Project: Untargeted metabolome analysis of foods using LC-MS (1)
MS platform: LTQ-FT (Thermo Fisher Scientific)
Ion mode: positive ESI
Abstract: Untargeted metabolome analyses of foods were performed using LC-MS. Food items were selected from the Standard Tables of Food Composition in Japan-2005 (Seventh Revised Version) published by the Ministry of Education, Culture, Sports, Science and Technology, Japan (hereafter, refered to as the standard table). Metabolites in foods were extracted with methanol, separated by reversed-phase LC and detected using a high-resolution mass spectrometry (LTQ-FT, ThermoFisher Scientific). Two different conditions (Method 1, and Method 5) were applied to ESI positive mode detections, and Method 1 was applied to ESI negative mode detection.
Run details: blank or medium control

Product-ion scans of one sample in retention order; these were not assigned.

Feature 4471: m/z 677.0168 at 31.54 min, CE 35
658.9215 : 18, 658.0781 : 65, 636.0695 : 88, 623.0781 : 100, 604.8156 : 54, 542.6024 : 29, 507.3348 : 18

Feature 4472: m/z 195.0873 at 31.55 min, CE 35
167.0070 : 13, 162.9881 : 13, 160.0263 : 9, 137.9489 : 100

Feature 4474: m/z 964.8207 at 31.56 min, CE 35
617.3233 : 81, 338.4234 : 100

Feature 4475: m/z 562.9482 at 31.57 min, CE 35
545.4268 : 100, 540.1190 : 46, 527.0936 : 55, 516.5493 : 28, 514.3710 : 83, 404.9104 : 23, 352.7281 : 21

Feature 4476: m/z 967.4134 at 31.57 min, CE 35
924.7296 : 12, 674.3602 : 14, 624.1209 : 4, 471.2502 : 100

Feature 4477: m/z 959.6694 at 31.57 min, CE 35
268.9514 : 100

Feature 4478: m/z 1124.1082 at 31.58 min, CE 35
973.3568 : 100, 557.9209 : 81

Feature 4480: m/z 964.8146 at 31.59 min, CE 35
949.3204 : 100, 946.6634 : 15, 942.9648 : 40, 523.0762 : 14, 255.9484 : 20

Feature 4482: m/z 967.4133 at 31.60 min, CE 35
948.8497 : 100, 932.4827 : 23, 912.1473 : 12

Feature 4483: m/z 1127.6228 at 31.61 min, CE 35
878.9486 : 37, 620.0605 : 31, 561.1591 : 20, 337.4049 : 100

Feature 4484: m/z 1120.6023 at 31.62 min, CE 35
858.2780 : 37, 495.6966 : 100

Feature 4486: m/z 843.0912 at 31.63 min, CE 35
828.7175 : 37, 815.0698 : 17, 622.8447 : 100, 541.1481 : 16, 470.2770 : 42

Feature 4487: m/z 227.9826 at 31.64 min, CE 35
209.0430 : 2, 186.8043 : 100, 182.2317 : 9, 96.0661 : 6

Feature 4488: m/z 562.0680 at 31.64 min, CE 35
543.9412 : 67, 543.2977 : 46, 541.5003 : 5, 538.3696 : 48, 535.2535 : 24, 529.8859 : 13, 521.6127 : 19, 520.7490 : 100, 446.3748 : 15, 205.0089 : 23

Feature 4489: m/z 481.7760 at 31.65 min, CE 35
477.3976 : 92, 463.8431 : 100, 463.0842 : 68, 454.4452 : 7, 445.2680 : 40, 441.2156 : 61, 440.0697 : 72, 437.5154 : 42, 434.7210 : 35, 378.7529 : 13, 353.3163 : 35, 346.0067 : 20, 215.1977 : 58

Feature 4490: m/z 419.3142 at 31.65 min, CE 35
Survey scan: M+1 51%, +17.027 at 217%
410.2490 : 29, 403.2828 : 25, 402.2891 : 8, 401.0660 : 100, 395.8269 : 13, 390.8761 : 32, 378.0602 : 35, 373.4246 : 5, 293.7592 : 9, 189.1821 : 16, 166.7910 : 6, 149.1487 : 7

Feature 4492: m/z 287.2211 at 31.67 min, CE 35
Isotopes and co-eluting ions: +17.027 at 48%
277.9791 : 28, 270.1231 : 17, 269.1989 : 100, 245.0450 : 50, 243.1876 : 13, 241.0729 : 35, 226.7630 : 19, 199.1358 : 75, 174.9030 : 17, 140.9577 : 17

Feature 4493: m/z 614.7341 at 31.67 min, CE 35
607.0446 : 35, 596.9241 : 100, 570.6503 : 14, 541.7029 : 11, 524.6566 : 59, 402.0945 : 10, 357.1507 : 21, 327.1432 : 15, 165.0271 : 7

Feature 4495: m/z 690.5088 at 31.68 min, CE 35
672.0089 : 18, 645.0469 : 100, 643.6797 : 17, 612.0101 : 71, 513.1218 : 81

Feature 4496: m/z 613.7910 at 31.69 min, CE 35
595.0117 : 61, 579.1434 : 83, 567.8950 : 53, 512.9530 : 99, 487.3142 : 37, 427.0875 : 100, 399.2214 : 44, 213.0919 : 15

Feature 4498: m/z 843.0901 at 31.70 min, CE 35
824.9090 : 54, 808.0624 : 24, 801.8431 : 100

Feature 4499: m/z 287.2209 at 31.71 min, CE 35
272.9144 : 36, 270.1210 : 27, 269.1473 : 100, 255.1929 : 25, 246.0480 : 42, 245.2452 : 23, 241.2298 : 16, 229.2012 : 11, 227.1049 : 23, 225.1872 : 15, 222.9882 : 10, 199.1927 : 11, 174.9544 : 24, 148.8814 : 26

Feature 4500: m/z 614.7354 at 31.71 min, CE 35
269.7928 : 100

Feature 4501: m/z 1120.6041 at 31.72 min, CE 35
1115.4738 : 52, 1064.2805 : 96, 989.8612 : 100, 603.9464 : 22, 356.4141 : 20

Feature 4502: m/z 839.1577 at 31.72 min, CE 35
802.8240 : 100

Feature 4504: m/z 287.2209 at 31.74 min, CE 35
270.2073 : 29, 269.2799 : 100, 246.0455 : 20, 227.0932 : 39, 225.2307 : 9, 222.8301 : 24, 199.0756 : 22, 189.0547 : 21, 171.1240 : 23

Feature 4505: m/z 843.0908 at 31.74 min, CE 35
835.6301 : 66, 807.6832 : 100, 786.3156 : 91, 270.2408 : 47

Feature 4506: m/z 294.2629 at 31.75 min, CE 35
248.9997 : 100

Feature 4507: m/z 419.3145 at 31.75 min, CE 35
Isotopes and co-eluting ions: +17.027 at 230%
401.9069 : 19, 401.2806 : 72, 393.8741 : 39, 383.7773 : 100, 378.2343 : 95, 375.1042 : 29, 321.2838 : 17, 293.0795 : 90, 161.0920 : 14, 159.1295 : 26, 148.9414 : 15

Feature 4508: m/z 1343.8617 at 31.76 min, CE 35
1325.9119 : 100, 1150.9709 : 29, 1100.0540 : 32, 958.8978 : 29, 493.7752 : 38, 417.1194 : 84

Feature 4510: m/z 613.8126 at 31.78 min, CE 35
599.2098 : 38, 595.8864 : 77, 590.7275 : 6, 586.1328 : 100, 580.2863 : 9, 572.6568 : 19

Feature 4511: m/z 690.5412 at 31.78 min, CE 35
682.4823 : 71, 672.5590 : 100, 671.8327 : 64, 665.7596 : 49, 644.1656 : 24, 603.2318 : 72, 494.9376 : 36

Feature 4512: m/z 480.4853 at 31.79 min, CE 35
463.7721 : 57, 438.8692 : 79, 437.8194 : 15, 423.4161 : 75, 417.9393 : 19, 355.9387 : 81, 330.8353 : 20, 316.1024 : 22, 300.0342 : 40, 283.3475 : 19, 282.1417 : 100

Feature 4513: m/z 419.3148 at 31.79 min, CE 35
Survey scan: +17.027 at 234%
402.1183 : 64, 401.1604 : 26, 400.4074 : 31, 396.1336 : 97, 383.3280 : 31, 379.3194 : 100, 344.7795 : 85, 335.0808 : 11, 292.9753 : 33, 274.8871 : 87, 273.9309 : 23, 225.1161 : 28, 149.1233 : 56, 126.9164 : 61

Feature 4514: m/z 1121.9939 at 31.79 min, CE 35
991.2990 : 28, 990.2456 : 100, 988.4330 : 13, 970.0553 : 26, 891.0432 : 8, 889.7726 : 6, 879.0663 : 13, 878.1957 : 63, 789.8348 : 7, 778.0593 : 30, 758.3250 : 25, 678.0986 : 18, 666.1469 : 13, 664.1722 : 15

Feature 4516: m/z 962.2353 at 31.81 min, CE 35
944.0991 : 89, 940.4961 : 100

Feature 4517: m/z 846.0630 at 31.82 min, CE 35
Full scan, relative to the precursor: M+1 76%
827.4664 : 76, 781.7491 : 46, 764.0142 : 100

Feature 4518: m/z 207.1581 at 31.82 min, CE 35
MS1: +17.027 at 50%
189.0381 : 25, 186.1452 : 4, 179.0336 : 7, 165.9424 : 2, 162.9262 : 8, 160.9047 : 3, 150.9995 : 100, 145.0285 : 41, 133.0471 : 55, 107.0063 : 2, 88.9122 : 18

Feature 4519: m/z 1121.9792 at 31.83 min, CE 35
1102.0020 : 18, 1093.1525 : 12, 991.3396 : 35, 990.1631 : 100, 890.0803 : 25, 878.2393 : 76, 871.2896 : 36, 870.3075 : 30

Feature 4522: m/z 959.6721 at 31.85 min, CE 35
947.4799 : 100, 942.0872 : 27, 924.3837 : 15, 913.5067 : 32, 858.3621 : 87

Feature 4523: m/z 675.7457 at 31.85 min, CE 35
657.0169 : 56, 604.6274 : 52, 543.2158 : 69, 501.0915 : 66, 437.7832 : 100

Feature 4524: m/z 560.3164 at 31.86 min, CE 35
541.6404 : 100, 539.7566 : 27, 524.7136 : 30, 524.1036 : 35, 501.8370 : 21, 496.9521 : 42, 411.8787 : 13, 298.7953 : 29

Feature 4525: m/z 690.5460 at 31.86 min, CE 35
672.7911 : 44, 671.9474 : 76, 655.1152 : 44, 647.9000 : 100, 647.1066 : 18, 565.2745 : 29, 505.1464 : 74

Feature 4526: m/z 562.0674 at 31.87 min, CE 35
552.8837 : 30, 544.0318 : 42, 542.0259 : 100, 516.9152 : 35, 491.1579 : 14, 404.3948 : 12, 365.1197 : 11, 230.0754 : 46

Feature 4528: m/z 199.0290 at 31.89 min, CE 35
181.1573 : 35, 163.1299 : 19, 157.9669 : 100, 139.1269 : 7, 120.9940 : 22, 107.8606 : 9, 107.0346 : 29, 98.0808 : 7, 96.8846 : 44, 94.8809 : 7, 86.0519 : 8, 83.0351 : 21, 74.0896 : 10, 68.8883 : 13

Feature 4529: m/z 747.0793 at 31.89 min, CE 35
736.1396 : 38, 729.6622 : 98, 728.5221 : 28, 710.7441 : 100, 707.8489 : 55, 700.6489 : 11, 673.9241 : 35, 494.2031 : 17, 285.2718 : 67

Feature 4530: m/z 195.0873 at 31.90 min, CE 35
177.0757 : 7, 167.1621 : 5, 153.8851 : 10, 151.0808 : 6, 137.9425 : 100, 133.1266 : 5, 88.9804 : 3

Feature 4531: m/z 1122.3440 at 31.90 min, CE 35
1075.2255 : 5, 991.2141 : 15, 990.0864 : 100, 969.9823 : 7, 891.0012 : 6, 889.9565 : 21, 878.1417 : 15, 779.1690 : 12, 764.6619 : 4, 678.3170 : 14, 665.8745 : 13, 654.9453 : 5, 554.0527 : 11, 542.7230 : 5

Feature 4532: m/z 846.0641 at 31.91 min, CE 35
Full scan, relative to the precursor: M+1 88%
828.6679 : 94, 827.8498 : 100, 616.4958 : 41, 370.3599 : 81

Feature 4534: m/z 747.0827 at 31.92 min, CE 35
728.7701 : 13, 726.0579 : 48, 719.9268 : 13, 708.7365 : 59, 703.7940 : 100, 702.7119 : 49, 701.9608 : 28, 672.9762 : 13, 636.7034 : 96, 496.6890 : 7

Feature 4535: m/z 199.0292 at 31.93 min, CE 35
163.1883 : 48, 157.9684 : 100, 136.0527 : 23, 96.9180 : 12, 84.0402 : 6

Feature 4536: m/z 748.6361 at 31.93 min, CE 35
360.6256 : 100

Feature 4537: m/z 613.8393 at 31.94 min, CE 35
596.2097 : 100, 595.4427 : 68, 592.9602 : 84, 585.0461 : 20, 572.3764 : 56, 570.4099 : 82, 569.5898 : 24, 568.0191 : 16, 548.4089 : 74, 541.8025 : 32, 526.1094 : 10, 270.0762 : 15

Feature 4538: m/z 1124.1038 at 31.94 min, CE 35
1062.5737 : 11, 551.3247 : 31, 322.9747 : 100

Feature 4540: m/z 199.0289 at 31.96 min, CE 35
181.1430 : 71, 171.1896 : 19, 157.9190 : 100, 139.0281 : 41, 135.0264 : 8, 128.0652 : 11, 120.9926 : 26, 110.9837 : 46, 106.9959 : 31, 97.0716 : 19, 93.0359 : 28, 83.9566 : 10, 82.8939 : 37, 68.9976 : 13

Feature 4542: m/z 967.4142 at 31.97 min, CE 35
943.4760 : 24, 936.0189 : 100

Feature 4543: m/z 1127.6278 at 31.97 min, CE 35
1065.0623 : 28, 1039.8282 : 32, 999.3274 : 88, 941.4823 : 100

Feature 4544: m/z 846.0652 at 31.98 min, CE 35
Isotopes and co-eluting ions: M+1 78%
759.4797 : 100

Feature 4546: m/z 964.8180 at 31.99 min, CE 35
902.8246 : 100, 863.1525 : 63, 522.8871 : 78, 500.0815 : 35

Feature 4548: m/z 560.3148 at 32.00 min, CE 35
518.9443 : 27, 515.6598 : 100, 500.4486 : 9, 461.5588 : 36, 308.1035 : 6, 283.2018 : 6

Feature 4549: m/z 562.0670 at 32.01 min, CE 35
520.7991 : 22, 450.0860 : 100, 304.2341 : 30

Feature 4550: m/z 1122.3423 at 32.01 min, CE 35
1039.4021 : 3, 991.0277 : 17, 990.1312 : 100, 970.0948 : 4, 890.9032 : 15, 890.0483 : 29, 879.2192 : 10, 878.2633 : 16, 790.3076 : 12, 767.1384 : 4, 744.2618 : 4, 678.0389 : 10, 555.1608 : 4, 451.8244 : 6

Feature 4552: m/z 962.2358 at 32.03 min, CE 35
925.8947 : 34, 923.7222 : 95, 919.7352 : 100, 918.3092 : 56, 890.6147 : 30, 813.7078 : 34, 792.6848 : 97, 550.9283 : 10

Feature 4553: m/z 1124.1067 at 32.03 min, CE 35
1087.4580 : 42, 990.9412 : 48, 882.7515 : 100, 668.3662 : 52

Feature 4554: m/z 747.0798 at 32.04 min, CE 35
743.2322 : 8, 730.6686 : 21, 728.7537 : 58, 719.9550 : 57, 702.7689 : 100, 688.5834 : 20, 659.0925 : 30

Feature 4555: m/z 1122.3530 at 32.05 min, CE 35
1099.5496 : 5, 1089.6964 : 7, 1076.4893 : 4, 990.9689 : 27, 990.0999 : 100, 899.1892 : 4, 890.2249 : 40, 877.8901 : 34, 790.2350 : 12, 779.2143 : 10, 778.0591 : 8, 677.2003 : 2, 667.1230 : 6, 658.3313 : 4

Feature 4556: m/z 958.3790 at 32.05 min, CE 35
851.7790 : 45, 698.0223 : 100

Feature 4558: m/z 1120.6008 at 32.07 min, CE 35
1109.7229 : 70, 1083.5756 : 60, 1074.6449 : 60, 990.2867 : 16, 890.3402 : 100, 878.4259 : 21, 790.1279 : 10, 758.2421 : 16, 698.0662 : 28, 593.4634 : 22

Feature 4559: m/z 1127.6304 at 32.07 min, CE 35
1115.9553 : 93, 1112.2837 : 100, 1110.6449 : 20, 1109.2493 : 61, 1089.0863 : 12, 988.0881 : 16, 755.8249 : 14, 675.2399 : 68

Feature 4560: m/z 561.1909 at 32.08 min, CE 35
546.4752 : 9, 543.2333 : 100, 538.9152 : 6, 535.9230 : 4, 494.0674 : 6, 466.9636 : 20, 463.1874 : 19, 448.2086 : 9, 442.4279 : 17, 296.8267 : 11

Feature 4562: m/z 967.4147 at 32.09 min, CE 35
886.6011 : 100, 825.5936 : 33, 741.0445 : 48

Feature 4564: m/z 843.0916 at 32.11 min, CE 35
837.0139 : 100, 825.1663 : 88, 806.7440 : 31, 498.5579 : 42, 336.0957 : 24

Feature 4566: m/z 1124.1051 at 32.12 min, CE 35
992.0864 : 95, 933.0807 : 57, 891.4102 : 54, 881.4014 : 100, 668.1991 : 74

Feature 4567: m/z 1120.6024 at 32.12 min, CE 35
1083.4034 : 100, 797.8834 : 59

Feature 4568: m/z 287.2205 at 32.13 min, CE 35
270.3017 : 8, 269.1660 : 100, 266.1903 : 33, 263.7618 : 13, 246.0789 : 56, 231.1350 : 32, 226.9384 : 54, 224.9817 : 23, 199.0977 : 12, 191.1431 : 8, 174.8685 : 70, 161.0228 : 12, 120.8662 : 13, 119.0333 : 15

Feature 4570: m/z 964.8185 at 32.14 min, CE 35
923.1602 : 100, 875.1762 : 98, 767.8823 : 99

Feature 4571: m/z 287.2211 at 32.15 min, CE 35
269.9215 : 10, 268.9550 : 39, 262.9886 : 19, 251.1231 : 100, 245.7326 : 32, 245.1086 : 30, 243.1582 : 9, 231.1621 : 71, 227.0862 : 78, 215.2638 : 53, 198.9694 : 55, 162.9566 : 22

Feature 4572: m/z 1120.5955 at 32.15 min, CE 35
990.0190 : 100, 971.4581 : 83, 946.4530 : 30, 890.2249 : 71, 524.6237 : 42, 519.9259 : 36

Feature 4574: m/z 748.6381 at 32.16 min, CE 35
744.7194 : 16, 741.5341 : 20, 733.7726 : 14, 714.4824 : 19, 711.6335 : 58, 706.7945 : 70, 703.1442 : 36, 689.0565 : 43, 657.9559 : 100, 635.9621 : 58, 582.6711 : 31

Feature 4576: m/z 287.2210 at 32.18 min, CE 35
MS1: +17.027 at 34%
270.1852 : 13, 269.0645 : 100, 267.0751 : 9, 259.0506 : 16, 258.0881 : 8, 251.0854 : 14, 246.0154 : 28, 235.2336 : 28, 231.1175 : 18, 201.0624 : 8, 199.1075 : 31, 177.2250 : 7, 174.9346 : 17, 111.0577 : 9

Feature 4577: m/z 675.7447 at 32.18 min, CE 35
655.8596 : 100, 651.6682 : 50, 623.3829 : 76

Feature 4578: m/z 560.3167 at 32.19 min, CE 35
518.5493 : 94, 514.8870 : 32, 429.8405 : 100, 145.4277 : 23

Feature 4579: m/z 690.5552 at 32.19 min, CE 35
686.2823 : 100, 671.9147 : 51, 663.1204 : 59, 647.6682 : 67, 643.7819 : 15, 470.4562 : 81

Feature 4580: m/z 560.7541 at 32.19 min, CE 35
552.1065 : 80, 548.3343 : 76, 468.2417 : 52, 429.8872 : 100

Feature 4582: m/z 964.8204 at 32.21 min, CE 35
925.9433 : 73, 860.4146 : 32, 832.2280 : 58, 719.1743 : 100

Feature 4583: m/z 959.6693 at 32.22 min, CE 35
931.5262 : 33, 401.6765 : 30, 265.6042 : 100

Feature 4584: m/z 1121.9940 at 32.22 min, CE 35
990.1932 : 74, 889.9271 : 36, 878.1652 : 18, 870.3427 : 10, 790.0601 : 38, 667.2776 : 27, 666.1334 : 100, 533.9176 : 84, 516.1658 : 10, 354.2004 : 45

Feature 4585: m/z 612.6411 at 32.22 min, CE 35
595.1907 : 15, 594.2296 : 100, 576.9628 : 35, 570.4979 : 62, 538.3554 : 64, 524.1597 : 18, 520.9072 : 45, 490.9591 : 89

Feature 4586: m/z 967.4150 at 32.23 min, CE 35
740.6901 : 100

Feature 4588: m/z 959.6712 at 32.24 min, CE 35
921.6054 : 28, 918.7739 : 19, 906.0228 : 65, 869.2612 : 12, 609.6633 : 100, 254.7115 : 26

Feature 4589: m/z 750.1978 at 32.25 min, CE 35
744.2237 : 100, 385.0426 : 60
